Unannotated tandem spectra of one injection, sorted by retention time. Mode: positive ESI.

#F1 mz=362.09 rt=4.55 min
Large: 110.91, 123.01, 132.01, 171.01, 222.95, 238.10, 239.72, 252.48, 252.74, 256.21, 257.11, 262.43, 265.89, 284.70, 289.96, 300.11, 348.13, 362.10

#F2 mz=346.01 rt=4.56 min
Large: 136.85, 143.91, 173.94, 173.97, 196.79, 202.45, 202.93, 207.47, 209.76, 209.95, 243.47, 266.42, 266.57, 268.74, 284.12, 300.70, 333.33, 346.12

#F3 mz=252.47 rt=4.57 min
Large: 89.08, 126.90, 134.48, 139.02, 146.36, 174.88, 180.48, 192.47, 192.83, 194.79, 194.88, 195.84, 198.80, 216.78, 231.28, 234.80, 235.81, 242.76

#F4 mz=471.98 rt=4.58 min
Large: 87.01, 109.86, 117.82, 140.96, 169.97, 184.92, 189.02, 244.89, 274.17, 295.03, 341.02, 349.70, 350.67, 428.02, 428.06 | Small: 126.95, 140.98, 229.95

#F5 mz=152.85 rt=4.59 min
Large: 116.86, 134.86 | Small: 152.85

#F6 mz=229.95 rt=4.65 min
Large: 54.89, 66.05, 97.94, 106.89, 110.90, 110.98, 114.92, 120.88, 124.87, 133.00, 140.97, 154.83, 162.86, 166.87, 182.79, 184.86, 187.95, 193.93

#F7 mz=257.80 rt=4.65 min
Large: 56.22, 99.83, 106.89, 120.43, 126.99, 158.83, 164.82, 168.82, 179.80, 198.80, 200.80, 204.80, 218.79, 219.88, 236.79, 236.79, 249.79, 252.78

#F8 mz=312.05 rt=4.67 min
Large: 93.08, 104.04, 167.92, 182.02, 216.79, 230.79, 230.92, 247.71, 251.87, 258.75, 261.95, 269.76, 276.73, 279.44, 282.21, 294.73, 299.71, 312.06

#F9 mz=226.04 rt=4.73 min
Large: 101.89, 102.03, 104.89, 106.99, 121.03, 123.89, 124.00, 124.94, 138.88, 156.88, 158.89, 166.86, 174.87, 184.86, 200.82, 203.80, 223.99 | Small: 178.94

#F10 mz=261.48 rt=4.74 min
Large: 75.73, 93.64, 95.01, 98.91, 171.36, 183.97, 196.99, 198.99, 201.80, 214.80, 216.80, 217.49, 222.97, 229.98, 236.80, 244.84, 252.47, 254.80

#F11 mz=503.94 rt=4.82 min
Large: 503.94 | Small: 172.58, 257.03, 300.21, 301.77, 325.43, 337.04, 391.29, 406.07, 435.96, 439.87, 450.96, 460.96, 461.45, 468.35, 485.95, 486.95, 487.99

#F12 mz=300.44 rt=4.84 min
Large: 243.48, 243.98, 252.48 | Small: 107.02, 181.45, 202.46, 209.47, 221.49, 221.59, 225.47, 231.00, 234.48, 234.98, 244.48, 252.98, 261.47, 261.98, 262.47

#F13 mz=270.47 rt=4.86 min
Large: 116.99, 145.01, 149.46, 167.45, 168.45, 180.47, 188.04, 188.48, 203.49, 204.88, 221.49, 221.64, 222.00, 225.47, 231.97, 243.47, 252.43, 252.47

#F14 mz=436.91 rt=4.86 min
Large: 436.92 | Small: 133.00, 156.95, 166.85, 205.89, 234.48, 245.80, 262.89, 276.73, 341.10, 345.02, 353.86, 366.97, 375.00, 391.30, 394.95, 396.63, 425.58

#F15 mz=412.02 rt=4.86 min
Large: 119.01, 148.93, 165.03, 184.91, 218.89, 225.75, 226.99, 243.47, 243.98, 280.95, 281.85, 303.42, 308.71, 331.18, 337.03, 353.35, 370.66, 412.08

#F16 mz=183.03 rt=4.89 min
Large: 76.57, 97.91, 98.39, 99.90, 106.90, 112.85, 120.88, 122.00, 122.87, 124.90, 124.97, 134.40, 134.89, 138.88, 142.90, 143.89, 156.86, 170.85

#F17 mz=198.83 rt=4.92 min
Large: 87.21, 120.88, 128.59, 138.87, 156.86, 158.87, 174.86, 175.87, 176.87 | Small: 52.18, 63.46, 69.17, 76.33, 107.95, 116.85, 122.87, 130.00, 162.99

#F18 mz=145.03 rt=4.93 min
Large: 91.73, 103.95, 104.63, 116.89, 133.88, 138.86, 143.39 | Small: 135.32, 136.07, 137.80

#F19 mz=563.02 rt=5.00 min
Large: 563.02 | Small: 84.03, 94.23, 115.00, 176.99, 183.96, 266.43, 331.69, 381.96, 382.58, 401.97, 402.70, 422.03, 436.72, 440.03, 447.58, 460.49, 542.80

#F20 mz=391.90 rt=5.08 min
Large: 148.93, 149.93, 171.86, 192.90, 197.09, 200.78, 206.88, 239.95, 268.97, 275.10, 282.72, 284.12, 304.00, 328.11, 330.67, 335.96, 344.15, 348.84

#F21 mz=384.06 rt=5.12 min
Large: 71.52, 100.02, 136.84, 183.03, 203.78, 227.44, 238.04, 266.78, 289.73, 300.86, 306.75, 313.00, 320.68, 331.05, 337.20, 338.71, 341.01, 384.07

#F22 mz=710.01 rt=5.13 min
Large: 436.92, 437.92, 574.33 | Small: 134.82, 164.95, 186.94, 369.00, 397.67, 435.86, 482.60, 498.67, 531.61, 602.74, 611.78, 617.36, 620.29, 620.44, 636.19

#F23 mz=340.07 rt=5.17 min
Large: 74.24, 86.23, 136.85, 148.93, 152.90, 170.92, 192.15, 192.76, 192.84, 230.11, 239.79, 251.46, 251.80, 251.98, 258.95, 269.75, 314.00, 314.72

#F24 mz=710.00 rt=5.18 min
Large: 436.91, 437.92 | Small: 121.05, 235.62, 239.94, 297.08, 369.28, 390.98, 400.00, 401.13, 411.04, 438.01, 438.92, 513.00, 528.26, 607.32, 609.46, 693.83

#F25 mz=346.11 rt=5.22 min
Large: 102.02, 110.72, 182.88, 193.30, 208.00, 212.78, 240.08, 282.77, 284.11, 346.12 | Small: 116.99, 150.98, 183.06, 185.62, 231.80, 241.08, 256.99, 285.11

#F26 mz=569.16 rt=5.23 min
Large: 296.07, 297.07, 424.67 | Small: 140.98, 183.96, 224.96, 256.25, 272.71, 276.99, 296.12, 297.72, 298.08, 361.31, 377.36, 523.77, 568.85, 568.92, 568.98

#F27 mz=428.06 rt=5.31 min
Large: 428.06 | Small: 89.51, 116.01, 127.04, 159.01, 159.93, 168.91, 222.63, 276.99, 279.78, 286.82, 312.70, 328.53, 329.68, 343.95, 347.13, 421.72, 428.13

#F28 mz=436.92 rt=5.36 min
Large: 436.92 | Small: 83.53, 106.93, 135.03, 196.92, 223.02, 228.94, 229.34, 236.89, 270.67, 298.21, 339.69, 358.65, 372.61, 378.65, 413.62, 414.69, 431.32

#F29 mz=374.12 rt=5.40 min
Large: 102.03, 164.85, 179.96, 194.03, 256.10, 284.94, 289.90, 291.21, 304.68, 312.12, 312.16, 314.67, 351.88, 356.04, 356.12, 373.98, 374.13, 374.17

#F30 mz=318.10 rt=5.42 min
Large: 49.86, 98.94, 100.63, 132.64, 134.85, 206.01, 221.07, 222.79, 224.98, 225.77, 235.70, 248.96, 256.10, 269.75, 276.81, 287.59, 316.12, 318.11

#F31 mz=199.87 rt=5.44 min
Large: 65.35, 106.93, 134.86, 135.98, 138.86, 140.87, 156.86, 158.87, 174.86, 176.87 | Small: 73.50, 85.61, 113.96, 124.93, 141.87, 148.88, 164.89, 177.87

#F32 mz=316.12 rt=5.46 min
Large: 118.00, 120.46, 143.89, 146.02, 151.96, 155.97, 160.92, 208.01, 238.77, 247.29, 254.09, 256.10, 257.10, 264.71, 272.70, 274.27, 300.10, 316.12

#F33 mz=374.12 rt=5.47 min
Large: 57.66, 70.63, 104.37, 117.93, 134.02, 170.98, 182.07, 261.92, 268.14, 285.68, 302.69, 311.98, 312.13, 314.13, 314.72, 348.69, 356.69, 374.13

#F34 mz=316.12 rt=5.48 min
Large: 99.68, 102.03, 106.02, 155.94, 200.76, 205.00, 230.79, 233.75, 236.71, 242.77, 246.75, 256.10, 256.15, 257.11, 258.12, 268.93, 295.73, 316.11

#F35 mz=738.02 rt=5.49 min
Large: 436.91, 437.92, 485.00, 620.28 | Small: 175.95, 216.96, 312.90, 324.08, 340.20, 370.64, 420.54, 436.60, 562.05, 599.38, 609.37, 656.77, 695.98, 738.04

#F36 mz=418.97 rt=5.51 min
Large: 119.01, 144.87, 152.32, 161.99, 195.49, 227.97, 235.82, 242.09, 280.93, 285.92, 310.08, 310.72, 313.67, 321.68, 357.35, 380.61, 399.10, 418.97

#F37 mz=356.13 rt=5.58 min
Large: 48.55, 102.02, 106.02, 109.03, 154.03, 186.85, 238.78, 250.44, 250.79, 269.19, 280.91, 284.77, 294.13, 302.95, 306.71, 337.18, 338.12, 356.12

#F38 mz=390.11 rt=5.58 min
Large: 48.77, 48.81, 117.00, 121.02, 138.01, 148.93, 216.21, 262.30, 275.94, 283.90, 284.11, 290.72, 320.69, 328.11, 332.64, 366.64, 389.99, 390.11

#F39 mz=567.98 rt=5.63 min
Large: 146.89, 183.96 | Small: 75.87, 97.04, 119.01, 143.31, 165.96, 186.99, 191.06, 237.99, 316.49, 406.95, 436.93, 439.68, 460.92, 505.92, 506.92, 565.88

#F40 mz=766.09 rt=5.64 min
Large: 183.96 | Small: 59.47, 100.38, 113.40, 123.96, 176.48, 184.96, 185.96, 207.87, 304.70, 351.78, 351.99, 362.48, 436.92, 437.91, 581.62, 704.04, 766.08

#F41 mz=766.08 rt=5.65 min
Large: 72.36, 79.73, 107.02, 183.96, 184.96, 312.95, 378.09, 390.78, 436.91, 438.98, 609.34, 612.46, 616.50, 634.35, 662.34, 665.87, 723.18, 766.08

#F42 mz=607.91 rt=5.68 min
Large: 104.05, 154.83, 303.42, 375.68, 415.19, 422.91, 424.09, 436.91, 478.21, 498.55, 503.97, 518.46, 548.92, 566.91, 567.91, 584.91, 585.91, 602.90

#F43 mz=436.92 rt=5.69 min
Large: 436.91 | Small: 133.01, 168.94, 172.67, 212.07, 228.94, 254.81, 264.47, 286.69, 287.79, 297.05, 300.85, 302.93, 322.96, 369.78, 373.13, 388.60, 397.67

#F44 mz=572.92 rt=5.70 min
Large: 124.92, 132.21, 134.92, 142.85, 184.96, 185.03, 480.02, 570.48, 572.92 | Small: 183.96, 253.03, 319.99, 363.69, 382.92, 390.06, 510.04, 572.99, 573.02

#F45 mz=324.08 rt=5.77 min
Large: 95.44, 104.04, 119.01, 133.98, 146.01, 150.04, 154.45, 154.90, 162.42, 168.95, 181.46, 186.10, 186.93, 231.06, 246.93, 260.75, 270.97, 274.73

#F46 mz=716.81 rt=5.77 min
Large: 302.11, 436.92, 437.92 | Small: 155.58, 157.03, 270.81, 302.16, 302.37, 302.86, 303.12, 354.00, 370.49, 415.36, 435.80, 438.92, 526.67, 598.54, 616.91

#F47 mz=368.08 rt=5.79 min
Large: 368.08 | Small: 115.98, 140.86, 156.92, 174.97, 176.61, 180.06, 185.32, 209.81, 211.06, 212.26, 224.75, 262.92, 268.10, 272.17, 273.72, 296.91, 302.69

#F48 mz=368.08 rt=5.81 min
Large: 368.08 | Small: 48.80, 115.98, 131.00, 153.03, 166.01, 179.03, 183.96, 193.06, 208.38, 213.93, 224.75, 232.97, 274.00, 324.98, 330.17, 339.66, 368.14

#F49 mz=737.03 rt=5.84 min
Large: 436.92, 737.03 | Small: 105.34, 134.91, 183.96, 250.01, 280.72, 362.04, 446.59, 448.88, 461.67, 541.59, 578.77, 619.66, 672.05, 694.85, 723.02, 735.13

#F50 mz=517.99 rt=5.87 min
Large: 183.96 | Small: 55.57, 79.57, 88.27, 104.04, 124.92, 142.85, 146.89, 178.87, 228.59, 249.92, 311.06, 338.07, 416.97, 420.97, 431.74, 438.96, 487.02

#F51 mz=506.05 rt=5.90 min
Large: 95.98, 123.34, 187.98, 213.92, 237.35, 242.92, 282.10, 283.10, 300.10, 328.70, 344.09, 348.66, 349.99, 356.02, 408.55, 418.98, 420.26, 503.97

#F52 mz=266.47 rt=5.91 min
Large: 69.25, 107.02, 111.44, 112.92, 120.45, 120.86, 129.44, 135.00, 138.44, 139.96, 146.94, 174.84, 184.96, 200.80, 212.48, 216.90, 218.80, 236.87

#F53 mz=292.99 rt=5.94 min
Large: 84.51, 92.00, 104.04, 105.01, 114.72, 118.85, 120.45, 136.84, 138.94, 142.88, 147.44, 154.84, 157.44, 162.84, 176.98, 180.86, 194.86, 234.81

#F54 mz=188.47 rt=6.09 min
Large: 106.88, 110.03, 127.93, 128.98, 147.97, 147.98, 155.98, 156.48, 156.86, 158.85, 162.87, 164.98, 170.97, 175.04, 176.97, 178.90, 182.88, 186.89

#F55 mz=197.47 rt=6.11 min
Large: 138.87, 155.98, 156.98, 158.98, 164.98, 174.86, 176.97, 181.87 | Small: 68.45, 72.75, 83.52, 128.98, 129.97, 135.40, 145.00, 146.99, 165.48, 171.99

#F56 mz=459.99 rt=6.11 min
Large: 116.00, 176.88, 177.88, 256.10, 416.97 | Small: 102.03, 128.73, 132.02, 163.01, 236.00, 282.38, 338.91, 352.94, 390.89, 400.13, 434.58, 457.12, 458.11

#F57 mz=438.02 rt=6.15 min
Large: 266.11 | Small: 47.67, 61.83, 89.65, 123.75, 123.94, 136.85, 154.92, 197.93, 223.89, 246.64, 254.96, 267.12, 284.11, 365.07, 367.98, 369.31, 420.01

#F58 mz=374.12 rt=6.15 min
Large: 312.13, 374.12 | Small: 102.03, 102.88, 155.94, 169.83, 196.36, 211.89, 214.94, 216.90, 264.82, 266.99, 287.13, 294.13, 295.12, 313.13, 313.17, 356.13

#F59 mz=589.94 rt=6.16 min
Large: 104.04, 146.89, 530.91, 530.96, 531.91 | Small: 149.00, 183.95, 184.96, 207.90, 349.89, 385.03, 400.97, 406.99, 471.73, 495.48, 500.76, 502.74, 515.49

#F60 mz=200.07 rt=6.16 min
Large: 60.92, 78.64, 114.03, 122.87, 126.97, 127.98, 132.92, 139.92, 140.87, 141.72, 145.97, 156.87, 156.97, 158.87, 164.75, 174.65, 174.86, 176.87

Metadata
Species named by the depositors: Bryozoans and Tunicates
Mass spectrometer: maXis
Study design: Benthic interaction samples (mostly bryozoans and tunicates) were collected from ARMS plates in Moorea.
Preparation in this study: Extracted with ethyl acetate and methanol; UPLC-MS/MS on a Bruker maXis qTOF.
Setting: ARMS plates, Moorea, Pacific Ocean
Extract: ethyl acetate and methanol
Method: UPLC-MS/MS qTOF maXis
Title: Moorea Interactions 2014 UPLC-MS/MS qTOF Maxis
